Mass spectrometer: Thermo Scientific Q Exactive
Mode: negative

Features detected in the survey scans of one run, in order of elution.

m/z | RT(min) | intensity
149.945 | 12.61 | 2.2e5
141.071 | 12.61 | 2.1e5
140.964 | 12.62 | 2.0e5
215.838 | 12.66 | 3.9e5
214.833 | 12.68 | 5.3e5
126.905 | 12.68 | 3.2e5
216.830 | 12.68 | 2.1e5
212.835 | 12.68 | 5.0e5
217.836 | 12.69 | 1.8e5
126.905 | 12.70 | 3.3e5
235.954 | 12.70 | 3.0e5
164.039 | 12.72 | 4.2e5
140.963 | 12.74 | 2.1e5
127.897 | 12.74 | 1.6e6
132.868 | 12.74 | 9.3e5
134.865 | 12.74 | 5.6e5
193.065 | 12.74 | 2.9e5
223.798 | 12.74 | 2.9e5
136.863 | 12.74 | 2.7e5
221.800 | 12.74 | 2.2e5
164.039 | 12.75 | 7.6e5
141.071 | 12.75 | 2.0e5
145.989 | 12.76 | 3.4e5
132.965 | 12.76 | 2.3e5
132.030 | 12.76 | 2.1e5
175.036 | 12.77 | 3.5e5
231.023 | 12.77 | 3.3e5
88.040 | 12.77 | 3.4e5
146.103 | 12.78 | 4.0e5
168.028 | 12.79 | 1.1e6
404.057 | 12.79 | 4.4e5
315.081 | 12.79 | 2.7e5
250.031 | 12.79 | 2.5e5
305.902 | 12.79 | 2.5e5
228.049 | 12.80 | 5.6e5
808.119 | 12.81 | 2.1e5
261.987 | 12.81 | 2.0e5
403.556 | 12.82 | 1.5e6
475.112 | 12.82 | 2.0e5
164.039 | 12.82 | 1.4e6
305.911 | 12.82 | 2.3e5
141.070 | 12.82 | 2.0e5
245.971 | 12.83 | 1.8e5
613.161 | 12.84 | 4.0e5
106.041 | 12.84 | 1.8e5
135.895 | 12.84 | 1.5e6
98.967 | 12.84 | 9.2e5
136.863 | 12.84 | 7.1e5
132.900 | 12.84 | 6.9e5
221.053 | 12.84 | 6.2e5
137.892 | 12.84 | 5.3e5
145.990 | 12.84 | 4.2e5
116.973 | 12.84 | 2.6e5
204.004 | 12.84 | 2.2e5
140.964 | 12.85 | 2.1e5
361.997 | 12.85 | 3.7e5
146.101 | 12.86 | 3.1e5
635.143 | 12.86 | 2.6e5
173.057 | 12.86 | 3.6e5
308.081 | 12.88 | 6.2e5
272.089 | 12.88 | 4.0e5
106.041 | 12.88 | 2.5e5
309.076 | 12.88 | 2.2e5
329.062 | 12.89 | 2.1e5
441.136 | 12.89 | 2.2e5
219.563 | 12.90 | 1.5e6
440.132 | 12.91 | 9.7e5
118.009 | 12.92 | 2.5e5
115.004 | 12.92 | 1.4e6
74.025 | 12.92 | 5.7e5
328.080 | 12.92 | 2.3e5
279.035 | 12.92 | 2.1e5
766.109 | 12.92 | 1.8e5
304.061 | 12.94 | 8.2e5
370.127 | 12.94 | 4.9e5
217.072 | 12.94 | 4.3e5
141.070 | 12.94 | 2.1e5
200.054 | 12.94 | 6.7e5
382.551 | 12.95 | 1.2e6
563.124 | 12.95 | 4.2e5
406.002 | 12.95 | 3.2e5
367.056 | 12.95 | 2.7e5
118.093 | 12.95 | 2.5e5
245.067 | 12.95 | 2.5e5
191.056 | 12.95 | 2.5e5
236.988 | 12.95 | 1.3e6
203.056 | 12.95 | 9.5e5
87.009 | 12.95 | 7.2e5
96.930 | 12.95 | 5.6e5
299.025 | 12.95 | 3.1e5
135.018 | 12.95 | 2.7e5
225.004 | 12.96 | 8.1e5
219.051 | 12.96 | 3.8e5
235.992 | 12.96 | 3.1e5
72.009 | 12.96 | 3.1e5
344.006 | 12.96 | 2.3e5
223.025 | 12.96 | 1.8e5
305.045 | 12.97 | 7.2e5
96.990 | 12.97 | 6.3e5
337.035 | 12.97 | 3.2e5
628.056 | 12.97 | 2.4e5
426.026 | 12.97 | 2.3e5
233.992 | 12.97 | 2.1e5
314.966 | 12.97 | 2.0e5
96.929 | 12.97 | 1.3e6
74.025 | 12.97 | 6.5e5
260.058 | 12.97 | 5.5e5
294.013 | 12.97 | 3.5e5
118.010 | 12.97 | 3.1e5
140.963 | 12.97 | 2.3e5
96.998 | 12.98 | 2.6e5
126.905 | 12.98 | 4.4e5
402.028 | 12.99 | 1.2e6
88.988 | 12.99 | 6.5e5
143.916 | 12.99 | 1.9e5
293.019 | 12.99 | 5.0e5
241.994 | 12.99 | 4.1e5
302.534 | 13.00 | 1.2e6
119.054 | 13.00 | 1.0e6
98.964 | 13.00 | 9.5e5
118.942 | 13.00 | 8.7e5
195.927 | 13.00 | 2.3e5
174.937 | 13.00 | 1.2e6
216.909 | 13.00 | 1.2e6
196.885 | 13.00 | 9.1e5
97.959 | 13.00 | 9.1e5
178.963 | 13.00 | 7.0e5
259.839 | 13.00 | 3.4e5
144.078 | 13.01 | 1.0e6
160.061 | 13.01 | 1.0e6
252.915 | 13.01 | 5.0e5
118.091 | 13.01 | 3.2e5
238.000 | 13.01 | 2.6e5
96.924 | 13.04 | 4.3e5
535.037 | 13.04 | 3.9e5
387.035 | 13.04 | 2.5e5
209.009 | 13.04 | 2.4e5
238.987 | 13.04 | 1.8e5
129.019 | 13.06 | 1.1e6
189.040 | 13.06 | 9.6e5
203.056 | 13.06 | 8.0e5
111.009 | 13.06 | 3.2e5
118.011 | 13.06 | 3.0e5
390.056 | 13.06 | 2.8e5
165.019 | 13.06 | 2.6e5
235.992 | 13.06 | 2.3e5
289.068 | 13.06 | 2.0e5
157.014 | 13.09 | 4.6e5
85.029 | 13.09 | 4.3e5
353.077 | 13.09 | 3.7e5
144.067 | 13.09 | 3.2e5
299.025 | 13.09 | 2.8e5
99.926 | 13.09 | 2.6e5
163.025 | 13.09 | 2.6e5
149.009 | 13.09 | 2.2e5
613.140 | 13.12 | 1.2e6
566.123 | 13.12 | 2.2e5
406.002 | 13.12 | 1.8e5
291.084 | 13.15 | 1.3e6
127.051 | 13.15 | 1.2e6
179.038 | 13.15 | 9.0e5
432.559 | 13.15 | 5.4e5
115.921 | 13.15 | 4.6e5
587.030 | 13.15 | 4.5e5
158.939 | 13.15 | 3.5e5
189.052 | 13.15 | 2.8e5
146.059 | 13.15 | 2.3e5
571.068 | 13.15 | 2.0e5
247.094 | 13.15 | 1.9e5
227.065 | 13.18 | 7.7e5
252.486 | 13.18 | 7.5e5
164.012 | 13.18 | 5.2e5
505.979 | 13.18 | 4.9e5
145.116 | 13.18 | 3.1e5
167.044 | 13.18 | 3.0e5
447.091 | 13.18 | 2.5e5
354.062 | 13.20 | 1.6e6
117.929 | 13.20 | 3.0e5
156.028 | 13.20 | 2.5e5
208.058 | 13.20 | 2.2e5
261.073 | 13.20 | 1.9e5
87.009 | 13.23 | 7.4e5
378.098 | 13.23 | 3.3e5
248.072 | 13.23 | 2.9e5
343.091 | 13.23 | 2.2e5
195.906 | 13.23 | 2.2e5
249.987 | 13.23 | 2.2e5
194.906 | 13.26 | 1.5e6
146.966 | 13.26 | 9.6e5
236.953 | 13.26 | 3.5e5
610.113 | 13.26 | 2.2e5
126.905 | 13.29 | 4.4e5
235.954 | 13.29 | 3.7e5
103.040 | 13.29 | 3.7e5
371.539 | 13.29 | 3.6e5
278.001 | 13.29 | 2.6e5
140.965 | 13.29 | 2.1e5
338.067 | 13.32 | 1.3e6
171.006 | 13.32 | 9.7e5
141.070 | 13.32 | 2.1e5
174.017 | 13.32 | 2.0e5
261.062 | 13.32 | 1.9e5
289.010 | 13.35 | 1.1e6
323.029 | 13.35 | 7.0e5
333.060 | 13.35 | 7.0e5
296.052 | 13.35 | 5.4e5
186.038 | 13.35 | 3.7e5
166.975 | 13.35 | 3.0e5
601.009 | 13.35 | 2.0e5
535.085 | 13.37 | 6.4e5
205.035 | 13.37 | 5.2e5
110.985 | 13.37 | 3.8e5
313.974 | 13.37 | 2.4e5
213.947 | 13.37 | 2.2e5
540.053 | 13.40 | 5.7e5
237.084 | 13.40 | 2.4e5
300.049 | 13.40 | 1.9e5
318.096 | 13.43 | 5.5e5
129.056 | 13.46 | 6.4e5
273.002 | 13.49 | 1.4e6
166.015 | 13.49 | 1.2e6
275.125 | 13.49 | 8.0e5
445.053 | 13.49 | 7.6e5
122.025 | 13.49 | 5.5e5
402.995 | 13.49 | 3.6e5
287.100 | 13.49 | 2.8e5
187.109 | 13.49 | 2.3e5
604.070 | 13.49 | 2.0e5
742.069 | 13.51 | 1.5e6
668.564 | 13.51 | 1.1e6
639.105 | 13.51 | 1.0e6
689.047 | 13.51 | 1.0e6
667.566 | 13.51 | 9.6e5
335.025 | 13.51 | 9.5e5
158.939 | 13.51 | 8.0e5
344.020 | 13.51 | 4.1e5
679.055 | 13.51 | 2.7e5
633.128 | 13.51 | 2.6e5
678.056 | 13.51 | 2.2e5
236.971 | 13.51 | 2.0e5
336.025 | 13.51 | 2.0e5
481.001 | 13.54 | 6.6e5
425.081 | 13.54 | 5.5e5
541.021 | 13.54 | 4.2e5
586.527 | 13.54 | 3.6e5
131.046 | 13.54 | 3.1e5
249.967 | 13.54 | 2.1e5
132.030 | 13.57 | 1.4e6
174.992 | 13.57 | 1.1e6
259.023 | 13.57 | 8.6e5
247.971 | 13.57 | 5.1e5
201.026 | 13.57 | 4.3e5
132.982 | 13.57 | 3.8e5
527.971 | 13.57 | 3.1e5
362.051 | 13.57 | 3.0e5
293.486 | 13.57 | 2.4e5
263.475 | 13.57 | 1.8e5
265.043 | 13.59 | 5.8e5
262.033 | 13.59 | 2.2e5
587.979 | 13.59 | 1.9e5
111.009 | 13.63 | 7.0e5
765.042 | 13.63 | 5.0e5
252.491 | 13.63 | 4.3e5
96.932 | 13.63 | 3.3e5
197.895 | 13.65 | 8.5e5
97.006 | 13.65 | 7.7e5
482.962 | 13.65 | 7.6e5
178.884 | 13.65 | 4.0e5
194.901 | 13.65 | 3.7e5
184.986 | 13.65 | 3.3e5
198.893 | 13.65 | 2.1e5
603.966 | 13.68 | 8.8e5
125.900 | 13.68 | 8.8e5
254.959 | 13.68 | 6.7e5
106.041 | 13.68 | 3.7e5
202.012 | 13.68 | 2.8e5
296.983 | 13.68 | 1.9e5
96.933 | 13.71 | 1.4e6
277.033 | 13.71 | 1.1e6
523.999 | 13.71 | 3.0e5
194.842 | 13.71 | 2.5e5
442.017 | 13.71 | 2.4e5
78.932 | 13.71 | 2.3e5
701.943 | 13.71 | 2.0e5
481.977 | 13.71 | 2.0e5
96.933 | 13.73 | 1.4e6
195.035 | 13.73 | 6.4e5
127.897 | 13.73 | 4.0e5
177.012 | 13.73 | 2.8e5
88.988 | 13.73 | 2.7e5
404.054 | 13.73 | 2.6e5
176.862 | 13.73 | 2.6e5
134.943 | 13.73 | 2.3e5
78.932 | 13.73 | 2.1e5
158.925 | 13.76 | 1.5e6
488.877 | 13.76 | 1.4e6
198.918 | 13.76 | 7.5e5
512.823 | 13.76 | 7.3e5
126.905 | 13.76 | 5.9e5
198.983 | 13.76 | 4.1e5
178.940 | 13.76 | 3.4e5
140.977 | 13.76 | 2.5e5
521.983 | 13.76 | 2.5e5
278.950 | 13.76 | 2.5e5
294.872 | 13.76 | 2.2e5
336.888 | 13.76 | 1.9e5
97.006 | 13.79 | 1.6e6
451.126 | 13.79 | 7.7e5
132.946 | 13.79 | 7.5e5
159.965 | 13.79 | 7.2e5
510.859 | 13.79 | 6.9e5
195.032 | 13.79 | 6.9e5
586.854 | 13.79 | 4.7e5
334.880 | 13.79 | 4.6e5
414.846 | 13.79 | 4.2e5
610.800 | 13.79 | 3.6e5
96.896 | 13.79 | 2.7e5
177.009 | 13.79 | 2.7e5
78.986 | 13.79 | 2.5e5
608.837 | 13.79 | 2.5e5
175.947 | 13.79 | 2.2e5
74.025 | 13.82 | 8.5e5
413.171 | 13.82 | 7.4e5
353.150 | 13.82 | 6.3e5
549.103 | 13.82 | 3.1e5
239.017 | 13.85 | 3.6e5
78.981 | 13.88 | 6.9e5
78.936 | 13.88 | 5.9e5
194.858 | 13.88 | 5.9e5
97.006 | 13.97 | 7.6e5
244.113 | 13.97 | 1.9e5
126.905 | 13.99 | 5.9e5
211.001 | 13.99 | 2.5e5
140.012 | 14.02 | 9.9e5
423.030 | 14.02 | 4.0e5
96.941 | 14.02 | 2.8e5
237.989 | 14.02 | 2.0e5
87.009 | 14.05 | 5.4e5
78.937 | 14.16 | 2.3e5
96.933 | 14.19 | 5.0e5
140.964 | 14.19 | 1.8e5
95.980 | 14.23 | 3.2e5
74.025 | 14.25 | 5.8e5
106.041 | 14.25 | 3.1e5
96.940 | 14.31 | 1.0e6
134.895 | 14.34 | 1.2e6
136.892 | 14.34 | 4.1e5
218.036 | 14.34 | 2.6e5
98.967 | 14.34 | 2.1e5
74.025 | 14.39 | 5.4e5
241.959 | 14.39 | 2.3e5
378.013 | 14.42 | 6.0e5
101.024 | 14.42 | 4.7e5
475.990 | 14.42 | 2.6e5
425.146 | 14.42 | 2.3e5
96.999 | 14.45 | 6.9e5
76.970 | 14.45 | 3.1e5
324.083 | 14.45 | 2.6e5
97.000 | 14.48 | 1.1e6
244.059 | 14.48 | 6.1e5
96.933 | 14.48 | 3.5e5
182.059 | 14.50 | 3.6e5
122.985 | 14.50 | 3.2e5
362.039 | 14.50 | 2.3e5
337.001 | 14.59 | 4.8e5
96.933 | 14.59 | 3.3e5
242.201 | 14.62 | 2.3e5
97.007 | 14.64 | 2.7e5
97.001 | 14.70 | 7.5e5
97.006 | 14.79 | 2.8e5
96.939 | 14.81 | 8.4e5
96.940 | 14.90 | 7.5e5
96.933 | 14.90 | 2.7e5
114.936 | 14.93 | 9.5e5
97.000 | 15.01 | 7.8e5
119.017 | 15.02 | 1.6e6
96.933 | 15.03 | 2.5e5
122.033 | 15.04 | 2.1e5
96.939 | 15.05 | 7.2e5
76.970 | 15.05 | 3.3e5
74.025 | 15.08 | 4.2e5
106.041 | 15.09 | 3.5e5
96.933 | 15.11 | 2.4e5
96.940 | 15.12 | 6.2e5
96.934 | 15.14 | 1.9e5
96.940 | 15.16 | 5.5e5
114.936 | 15.16 | 9.1e5
97.000 | 15.16 | 6.6e5
96.933 | 15.21 | 2.3e5
97.000 | 15.22 | 6.3e5
96.999 | 15.23 | 6.0e5
96.939 | 15.23 | 5.6e5
114.936 | 15.23 | 8.3e5
96.939 | 15.24 | 6.3e5
74.025 | 15.24 | 3.9e5
97.000 | 15.25 | 5.9e5
114.936 | 15.26 | 9.1e5
96.934 | 15.26 | 2.1e5
97.006 | 15.28 | 2.1e5
96.933 | 15.30 | 2.1e5
